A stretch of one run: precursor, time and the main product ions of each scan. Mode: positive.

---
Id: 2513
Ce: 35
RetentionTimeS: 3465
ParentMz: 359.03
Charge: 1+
peaks:
  341.10: 100
  340.33: 36
  317.57: 12
  342.07: 8
  268.98: 7
  327.06: 7
  330.21: 7
  287.02: 6
  339.12: 6
  323.17: 6

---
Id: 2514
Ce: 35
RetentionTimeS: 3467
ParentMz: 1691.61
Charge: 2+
peaks:
  1870.10: 100
  1889.11: 83
  1204.00: 73
  1841.60: 56
  1316.73: 40
  1562.97: 38
  1422.07: 37
  1866.34: 36
  1489.97: 28
  1361.90: 26

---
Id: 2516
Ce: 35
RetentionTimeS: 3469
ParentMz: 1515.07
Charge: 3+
peaks:
  1897.36: 100
  1284.67: 93
  1476.78: 78
  1456.72: 78
  1614.53: 75
  1465.03: 62
  1498.95: 62
  1046.07: 62
  1607.85: 58
  1370.31: 53

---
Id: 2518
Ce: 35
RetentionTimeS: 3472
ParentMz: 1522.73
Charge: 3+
peaks:
  1475.67: 100
  1748.95: 93
  1780.14: 87
  1859.27: 66
  671.57: 64
  1979.28: 60
  1504.69: 59
  1438.60: 54
  1143.29: 53
  1257.19: 52

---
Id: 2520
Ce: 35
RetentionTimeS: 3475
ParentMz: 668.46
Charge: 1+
peaks:
  650.43: 100
  485.34: 37
  368.32: 29
  467.33: 23
  632.17: 14
  493.29: 11
  396.26: 10
  651.41: 8
  606.40: 7
  624.27: 7

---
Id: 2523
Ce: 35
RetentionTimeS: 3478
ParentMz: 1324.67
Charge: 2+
peaks:
  1831.93: 100
  1928.76: 86
  980.56: 80
  720.42: 69
  1389.70: 66
  1127.68: 59
  1668.78: 51
  504.34: 43
  1274.62: 41
  1502.67: 38

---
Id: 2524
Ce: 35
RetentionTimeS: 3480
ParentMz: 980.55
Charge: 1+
peaks:
  504.32: 100
  720.46: 41
  962.49: 35
  556.32: 33
  961.79: 22
  834.34: 12
  944.08: 12
  574.27: 11
  358.26: 10
  703.37: 8

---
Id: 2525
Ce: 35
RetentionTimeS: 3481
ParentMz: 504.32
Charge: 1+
peaks:
  486.34: 100
  485.36: 100
  294.35: 27
  487.35: 19
  211.16: 19
  358.23: 14
  468.30: 12
  276.15: 11
  457.39: 9
  459.28: 9

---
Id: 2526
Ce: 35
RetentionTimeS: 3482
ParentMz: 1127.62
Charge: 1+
peaks:
  1109.55: 100
  1091.58: 30
  1108.71: 28
  504.52: 27
  1090.84: 26
  1082.67: 21
  1083.42: 17
  703.77: 16
  556.22: 15
  1005.33: 15

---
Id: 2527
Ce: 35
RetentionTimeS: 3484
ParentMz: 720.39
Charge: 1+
peaks:
  702.40: 100
  701.55: 71
  504.26: 61
  703.31: 23
  684.40: 20
  676.53: 17
  683.57: 16
  675.47: 16
  674.20: 14
  685.43: 11

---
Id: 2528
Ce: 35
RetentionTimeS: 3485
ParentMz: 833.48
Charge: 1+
peaks:
  815.34: 100
  814.40: 54
  797.40: 24
  816.37: 17
  662.44: 17
  788.98: 16
  796.48: 14
  663.33: 11
  504.45: 10
  787.90: 8

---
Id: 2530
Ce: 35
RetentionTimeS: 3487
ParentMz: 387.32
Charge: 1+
peaks:
  369.27: 100
  351.22: 13
  370.22: 4
  115.11: 4
  359.20: 2
  157.09: 2
  343.15: 2
  386.95: 1

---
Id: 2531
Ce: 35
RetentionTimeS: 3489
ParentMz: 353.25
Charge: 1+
peaks:
  335.23: 100
  271.11: 32
  317.21: 28
  334.57: 15
  307.27: 12
  243.07: 10
  253.18: 10
  279.10: 8
  297.11: 7
  293.24: 7

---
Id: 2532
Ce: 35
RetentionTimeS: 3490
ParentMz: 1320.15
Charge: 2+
peaks:
  1301.96: 100
  1597.77: 68
  1302.67: 58
  1215.84: 57
  1187.33: 57
  1280.04: 55
  1384.42: 52
  1117.56: 51
  1301.28: 47
  1893.26: 44

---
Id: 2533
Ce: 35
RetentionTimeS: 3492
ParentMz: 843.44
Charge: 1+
peaks:
  825.38: 100
  824.45: 49
  807.07: 14
  826.32: 13
  625.42: 12
  798.44: 10
  786.57: 9
  607.53: 9
  624.43: 9
  808.01: 8

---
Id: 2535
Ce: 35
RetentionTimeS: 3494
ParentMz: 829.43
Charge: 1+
peaks:
  811.46: 100
  810.58: 63
  793.31: 46
  775.43: 16
  785.66: 14
  784.53: 14
  783.53: 12
  773.64: 11
  812.55: 9
  782.45: 9

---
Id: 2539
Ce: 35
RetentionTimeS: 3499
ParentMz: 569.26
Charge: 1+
peaks:
  551.40: 100
  381.21: 93
  437.34: 87
  550.49: 62
  423.25: 21
  210.99: 18
  532.59: 14
  395.03: 14
  552.32: 13
  510.11: 12

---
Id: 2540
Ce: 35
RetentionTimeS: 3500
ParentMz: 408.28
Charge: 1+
peaks:
  390.27: 100
  389.38: 84
  391.22: 40
  380.31: 27
  361.90: 18
  381.27: 14
  365.12: 13
  353.18: 13
  337.09: 11
  388.67: 11

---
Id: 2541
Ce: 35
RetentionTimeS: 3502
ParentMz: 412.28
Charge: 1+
peaks:
  394.16: 100
  395.21: 63
  337.19: 47
  384.14: 42
  393.27: 32
  366.16: 21
  319.24: 13
  367.31: 13
  368.24: 13
  365.23: 10

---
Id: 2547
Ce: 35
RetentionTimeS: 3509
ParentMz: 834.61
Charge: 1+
peaks:
  816.53: 100
  815.60: 22
  664.66: 20
  817.57: 20
  775.44: 18
  663.86: 14
  798.38: 14
  648.39: 13
  646.32: 13
  806.42: 11

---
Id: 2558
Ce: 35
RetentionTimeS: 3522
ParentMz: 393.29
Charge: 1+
peaks:
  376.21: 100

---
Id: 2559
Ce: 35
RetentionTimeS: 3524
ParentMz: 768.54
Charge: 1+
peaks:
  750.59: 100
  725.39: 63
  749.96: 46
  740.19: 42
  751.56: 38
  749.30: 28
  719.75: 23
  443.40: 22
  605.28: 18
  691.16: 17

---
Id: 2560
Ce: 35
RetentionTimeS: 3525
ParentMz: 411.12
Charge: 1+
peaks:
  317.10: 100
  393.27: 45
  392.27: 27
  121.08: 14
  383.27: 14
  375.24: 13
  382.36: 8
  291.02: 6
  354.20: 6
  313.05: 6

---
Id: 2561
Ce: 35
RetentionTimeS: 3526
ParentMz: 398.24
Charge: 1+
peaks:
  379.23: 100
  380.23: 60
  227.16: 34
  381.19: 32
  383.11: 28
  213.08: 24
  361.27: 24
  355.31: 23
  382.22: 19
  369.31: 16

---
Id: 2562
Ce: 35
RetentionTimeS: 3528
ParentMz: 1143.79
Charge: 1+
peaks:
  1125.41: 100
  1107.86: 64
  1083.76: 63
  970.81: 63
  762.64: 54
  1073.21: 44
  1101.80: 43
  1083.07: 40
  973.39: 40
  726.90: 31

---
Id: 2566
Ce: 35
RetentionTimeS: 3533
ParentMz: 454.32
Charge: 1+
peaks:
  401.30: 100
  355.31: 35
  373.30: 28
  436.44: 11
  419.07: 8
  437.26: 7
  435.35: 5
  425.50: 3
  426.27: 3
  398.28: 3

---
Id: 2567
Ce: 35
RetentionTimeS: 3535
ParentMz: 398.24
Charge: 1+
peaks:
  380.27: 100
  379.20: 86
  244.90: 50
  383.46: 38
  381.20: 33
  382.28: 28
  353.48: 25
  171.01: 25
  315.18: 22
  221.61: 18

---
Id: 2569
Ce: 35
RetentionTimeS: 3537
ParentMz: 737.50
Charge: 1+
peaks:
  679.70: 100
  563.43: 64
  621.62: 38
  447.06: 38
  680.53: 38
  737.52: 35
  603.57: 35
  505.31: 35
  719.15: 34
  389.54: 25

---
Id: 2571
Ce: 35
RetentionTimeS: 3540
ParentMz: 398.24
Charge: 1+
peaks:
  380.33: 100
  379.47: 86
  383.32: 54
  340.99: 33
  315.22: 22
  362.78: 22
  381.64: 20
  355.19: 16
  291.64: 16
  370.24: 15

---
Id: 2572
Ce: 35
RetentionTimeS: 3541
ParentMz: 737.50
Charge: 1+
peaks:
  679.46: 100
  621.59: 33
  719.02: 31
  661.88: 30
  563.50: 27
  603.78: 26
  389.25: 24
  487.31: 23
  545.59: 23
  737.72: 20

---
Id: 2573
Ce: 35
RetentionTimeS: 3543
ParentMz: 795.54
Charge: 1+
peaks:
  737.50: 100
  621.49: 46
  795.61: 43
  738.64: 34
  679.58: 33
  505.54: 33
  563.60: 29
  719.59: 25
  603.47: 25
  447.48: 23

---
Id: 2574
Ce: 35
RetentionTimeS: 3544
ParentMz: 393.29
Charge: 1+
peaks:
  376.44: 100
  375.66: 34
  374.16: 12
  364.99: 4
  308.34: 2
  290.02: 2
  347.01: 1
  293.17: 1
  241.64: 1
  360.64: 1

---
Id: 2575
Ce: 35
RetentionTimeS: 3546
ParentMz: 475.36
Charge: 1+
peaks:
  376.20: 100
  457.36: 6
  402.38: 2
  309.78: 2
  376.96: 2
  447.13: 1
  392.13: 1
  439.25: 1
  440.54: 1
  430.19: 1

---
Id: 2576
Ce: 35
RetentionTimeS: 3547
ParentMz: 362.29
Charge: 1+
peaks:
  327.26: 100
  345.21: 87
  344.13: 86
  250.14: 34
  334.38: 32
  261.23: 24
  229.50: 24
  271.24: 23
  347.14: 18
  315.26: 14

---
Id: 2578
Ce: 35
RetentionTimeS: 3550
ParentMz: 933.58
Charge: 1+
peaks:
  683.51: 100
  595.55: 79
  861.45: 60
  699.42: 55
  507.47: 34
  419.36: 32
  655.42: 30
  611.41: 29
  684.52: 25
  862.63: 24

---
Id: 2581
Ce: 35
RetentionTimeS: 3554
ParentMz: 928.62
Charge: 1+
peaks:
  910.84: 100
  546.21: 99
  621.92: 96
  440.92: 81
  772.79: 78
  265.31: 74
  604.74: 70
  908.91: 68
  883.61: 48
  753.85: 42

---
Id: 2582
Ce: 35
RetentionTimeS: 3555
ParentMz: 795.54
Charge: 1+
peaks:
  738.40: 100
  737.51: 83
  505.48: 65
  445.31: 53
  795.48: 49
  679.46: 45
  661.80: 33
  680.73: 30
  504.75: 27
  563.35: 27

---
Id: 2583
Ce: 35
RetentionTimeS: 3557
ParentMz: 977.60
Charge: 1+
peaks:
  551.23: 100
  699.53: 84
  909.15: 81
  683.57: 78
  905.65: 76
  622.95: 73
  507.52: 65
  639.42: 64
  655.72: 60
  728.09: 51

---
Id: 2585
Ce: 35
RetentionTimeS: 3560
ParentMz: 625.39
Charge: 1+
peaks:
  513.31: 100
  375.24: 80
  553.41: 60
  287.12: 57
  271.20: 41
  419.29: 30
  391.31: 29
  347.21: 27
  199.02: 19
  514.29: 19

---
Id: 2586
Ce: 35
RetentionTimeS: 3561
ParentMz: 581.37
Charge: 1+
peaks:
  469.31: 100
  331.24: 82
  509.37: 43
  347.16: 30
  199.08: 30
  271.16: 28
  243.06: 27
  375.21: 19
  470.31: 15
  287.26: 13

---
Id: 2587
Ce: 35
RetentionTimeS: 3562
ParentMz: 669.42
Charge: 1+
peaks:
  419.25: 100
  557.35: 78
  435.32: 50
  597.34: 50
  331.19: 48
  287.14: 44
  463.27: 28
  271.19: 27
  243.18: 26
  391.18: 22

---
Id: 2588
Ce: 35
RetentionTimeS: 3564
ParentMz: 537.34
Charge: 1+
peaks:
  425.21: 100
  287.12: 57
  465.25: 21
  259.29: 19
  271.28: 18
  198.93: 17
  215.01: 12
  426.37: 10
  519.62: 10
  331.41: 9

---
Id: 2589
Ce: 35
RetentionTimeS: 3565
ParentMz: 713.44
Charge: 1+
peaks:
  463.21: 100
  601.30: 63
  641.49: 54
  479.38: 50
  375.30: 47
  287.11: 35
  507.44: 26
  435.27: 25
  419.40: 24
  642.42: 19

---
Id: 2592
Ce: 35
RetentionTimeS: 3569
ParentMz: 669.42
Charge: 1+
peaks:
  419.29: 100
  597.41: 71
  557.43: 70
  331.17: 42
  287.13: 37
  435.32: 35
  271.23: 29
  463.32: 28
  243.01: 25
  375.18: 22

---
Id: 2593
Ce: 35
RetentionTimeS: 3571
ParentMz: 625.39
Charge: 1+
peaks:
  513.34: 100
  375.27: 85
  553.35: 57
  391.21: 48
  287.14: 43
  271.07: 38
  331.26: 23
  199.14: 23
  514.45: 20
  214.92: 20

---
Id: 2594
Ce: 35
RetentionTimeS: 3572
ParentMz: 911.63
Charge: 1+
peaks:
  911.76: 100
  853.54: 92
  854.67: 74
  679.69: 47
  487.68: 46
  738.69: 44
  835.69: 41
  563.55: 39
  737.59: 37
  621.69: 34

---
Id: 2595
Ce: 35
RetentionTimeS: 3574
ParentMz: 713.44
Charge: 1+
peaks:
  463.31: 100
  641.49: 64
  601.53: 55
  375.41: 45
  479.28: 43
  315.11: 34
  287.08: 30
  435.31: 29
  507.22: 25
  642.39: 24

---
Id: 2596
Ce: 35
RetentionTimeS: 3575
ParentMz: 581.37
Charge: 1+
peaks:
  469.37: 100
  331.25: 77
  509.27: 51
  243.19: 30
  470.45: 28
  347.25: 25
  375.32: 21
  287.14: 20
  199.12: 17
  563.24: 14

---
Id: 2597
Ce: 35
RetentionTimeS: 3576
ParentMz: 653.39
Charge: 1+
peaks:
  541.34: 100
  634.70: 88
  595.53: 88
  607.65: 76
  635.87: 68
  608.60: 44
  581.40: 39
  227.12: 31
  390.50: 24
  597.66: 23

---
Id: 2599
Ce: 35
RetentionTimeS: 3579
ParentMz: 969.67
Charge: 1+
peaks:
  969.84: 100
  679.62: 43
  911.74: 34
  737.58: 27
  795.55: 23
  563.53: 20
  912.84: 20
  854.80: 19
  853.63: 19
  893.96: 19

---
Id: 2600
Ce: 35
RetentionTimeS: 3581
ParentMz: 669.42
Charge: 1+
peaks:
  419.30: 100
  597.51: 78
  557.38: 77
  331.21: 61
  435.32: 39
  287.24: 30
  558.21: 22
  463.40: 20
  347.17: 19
  391.12: 18

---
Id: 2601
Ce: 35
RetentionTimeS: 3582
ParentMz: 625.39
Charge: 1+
peaks:
  513.34: 100
  375.27: 93
  553.27: 58
  391.38: 52
  287.14: 48
  271.25: 38
  419.10: 35
  227.12: 22
  243.21: 19
  302.90: 19

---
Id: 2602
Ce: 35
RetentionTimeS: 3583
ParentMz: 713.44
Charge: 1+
peaks:
  463.33: 100
  641.48: 53
  375.15: 44
  507.46: 37
  601.41: 36
  479.39: 28
  695.03: 20
  331.34: 19
  419.41: 14
  242.77: 13

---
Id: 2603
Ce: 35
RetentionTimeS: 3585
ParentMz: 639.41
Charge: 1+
peaks:
  553.38: 100
  620.83: 44
  554.51: 34
  391.16: 34
  621.66: 29
  496.28: 21
  375.30: 21
  401.25: 19
  513.47: 15
  405.19: 15

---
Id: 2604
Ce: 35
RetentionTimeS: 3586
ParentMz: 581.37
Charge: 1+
peaks:
  469.44: 100
  331.37: 75
  243.19: 52
  315.31: 38
  271.25: 38
  347.09: 35
  330.76: 34
  509.46: 32
  562.52: 29
  470.28: 21

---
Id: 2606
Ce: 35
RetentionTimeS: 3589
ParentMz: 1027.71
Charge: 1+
peaks:
  1027.88: 100
  969.69: 37
  737.78: 21
  679.26: 20
  621.40: 20
  970.82: 19
  893.78: 16
  853.90: 15
  835.61: 15
  777.63: 13

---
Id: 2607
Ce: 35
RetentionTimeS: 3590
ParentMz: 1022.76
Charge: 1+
peaks:
  1004.98: 100
  697.02: 33
  598.24: 28
  522.77: 21
  846.04: 20
  1005.77: 19
  349.02: 19
  984.04: 18
  966.28: 17
  985.82: 12

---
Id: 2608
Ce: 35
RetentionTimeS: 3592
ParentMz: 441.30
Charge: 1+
peaks:
  423.19: 100
  315.27: 80
  324.52: 59
  241.16: 59
  413.34: 42
  424.40: 41
  271.36: 38
  411.39: 34
  171.19: 29
  384.52: 27

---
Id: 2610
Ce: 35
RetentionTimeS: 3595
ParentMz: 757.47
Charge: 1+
peaks:
  507.41: 100
  685.57: 63
  331.31: 61
  391.35: 48
  645.53: 48
  523.55: 39
  375.19: 34
  435.08: 30
  419.40: 28
  551.54: 28

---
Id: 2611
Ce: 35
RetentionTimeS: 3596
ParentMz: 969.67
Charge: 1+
peaks:
  911.47: 100
  389.44: 82
  795.58: 67
  738.67: 61
  563.52: 61
  913.02: 61
  835.62: 59
  851.96: 44
  852.77: 40
  603.74: 36

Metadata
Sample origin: Homo sapiens
MS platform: Thermo LTQ XL
Study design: In-gel proteomic characterization of pooled exercise-induced sweat to deepen coverage of the sweat protein content. Pooled sweat was separated on two SDS-PAGE gels with different loading (peptide-based vs protein-based), and gel slices were analysed.
Fraction: gel slice 11
Treatment: exercise on treadmill
Material: sweat
Method: gel loaded with 175ug_Peptide
Study: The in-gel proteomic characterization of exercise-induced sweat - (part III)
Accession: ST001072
